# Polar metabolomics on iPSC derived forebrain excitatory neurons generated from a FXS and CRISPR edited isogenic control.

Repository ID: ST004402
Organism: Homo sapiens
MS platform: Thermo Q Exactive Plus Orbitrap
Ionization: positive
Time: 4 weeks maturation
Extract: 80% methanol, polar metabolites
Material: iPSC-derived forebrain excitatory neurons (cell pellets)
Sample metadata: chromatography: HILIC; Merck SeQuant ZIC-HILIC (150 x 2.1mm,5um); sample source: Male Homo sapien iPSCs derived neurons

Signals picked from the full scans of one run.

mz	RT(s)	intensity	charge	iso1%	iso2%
121.101	125	4.8e5	-	-	-
99.044	125	4.0e5	-	-	-
209.060	125	4.0e5	-	-	-
689.559	125	3.7e5	-	-	-
137.096	125	3.7e5	-	-	-
99.081	125	3.0e5	-	-	-
309.148	125	2.9e5	-	-	-
729.590	125	2.6e5	-	-	-
251.164	125	2.4e5	-	-	-
127.075	125	2.4e5	-	-	-
258.170	125	2.2e5	-	-	-
253.143	125	2.1e5	-	-	-
332.207	125	2.0e5	-	-	-
251.128	125	2.0e5	-	-	-
225.149	125	1.9e5	-	-	-
304.175	125	1.9e5	-	-	-
235.133	125	1.8e5	-	-	-
78.175	125	1.8e5	-	-	-
81.070	125	1.8e5	-	-	-
271.190	125	1.7e5	-	-	-
147.080	125	1.7e5	-	-	-
95.050	125	1.5e5	-	-	-
255.195	125	1.3e5	-	-	-
97.029	126	4.6e5	-	-	-
207.101	126	4.0e5	-	-	-
117.535	126	3.7e5	-	-	-
675.543	126	3.5e5	-	-	-
701.559	126	3.2e5	-	-	-
139.075	126	2.8e5	-	-	-
139.112	126	2.8e5	-	-	-
556.340	126	2.7e5	-	-	-
302.196	126	2.6e5	-	-	-
548.334	126	2.4e5	-	-	-
239.164	126	2.2e5	-	-	-
193.122	126	2.1e5	-	-	-
137.059	126	2.0e5	-	-	-
241.143	126	1.7e5	-	-	-
235.096	126	1.6e5	-	-	-
492.477	126	1.6e5	-	-	-
263.091	126	1.5e5	-	-	-
193.159	126	1.4e5	-	-	-
631.621	126	1.4e5	-	-	-
420.202	128	5.0e5	1	27	-
176.995	128	4.7e5	-	-	-
504.309	128	4.3e5	-	-	-
320.207	128	3.8e5	-	-	-
419.170	128	3.3e5	-	-	-
71.050	128	3.3e5	-	-	-
140.011	128	3.0e5	-	-	-
244.154	128	2.3e5	-	-	-
185.117	128	2.1e5	-	-	-
151.112	128	1.9e5	-	-	-
251.200	128	1.8e5	-	-	-
135.117	128	1.7e5	-	-	-
276.180	128	1.6e5	-	-	-
237.185	128	1.5e5	-	-	-
257.138	128	1.4e5	-	-	-
274.165	129	4.6e5	-	-	-
195.138	129	4.1e5	-	-	-
717.590	129	2.8e5	-	-	-
344.185	129	2.3e5	-	-	-
221.154	129	2.0e5	-	-	-
237.148	129	2.0e5	-	-	-
288.180	129	1.6e5	-	-	-
197.154	129	1.2e5	-	-	-
211.169	129	1.2e5	-	-	-
195.102	129	1.2e5	-	-	-
961.262	131	4.3e5	-	-	-
272.186	131	4.3e5	-	-	-
327.159	131	3.6e5	-	-	-
211.133	131	3.6e5	-	-	-
167.107	131	2.9e5	-	-	-
125.096	131	2.9e5	-	-	-
529.312	131	2.8e5	-	-	-
239.128	131	2.2e5	-	-	-
307.133	131	1.9e5	-	-	-
733.611	131	1.7e5	-	-	-
749.587	131	1.6e5	-	-	-
71.048	131	1.5e5	-	-	-
171.102	131	1.5e5	-	-	-
85.065	131	1.3e5	-	-	-
544.339	132	5.2e5	1	36	-
235.154	132	4.7e5	-	-	-
813.684	132	4.2e5	1	61	-
153.091	132	3.1e5	-	-	-
188.128	132	2.7e5	-	-	-
260.149	132	2.2e5	-	-	-
246.170	132	1.9e5	-	-	-
169.122	132	1.9e5	-	-	-
267.159	132	1.7e5	-	-	-
546.355	132	1.7e5	-	-	-
225.112	132	1.6e5	-	-	-
159.080	132	1.5e5	-	-	-
207.138	132	1.5e5	-	-	-
165.127	132	1.3e5	-	-	-
205.155	134	3.8e5	-	-	-
218.154	134	3.1e5	-	-	-
161.128	134	2.9e5	-	-	-
452.277	134	2.8e5	-	-	-
251.185	134	2.4e5	-	-	-
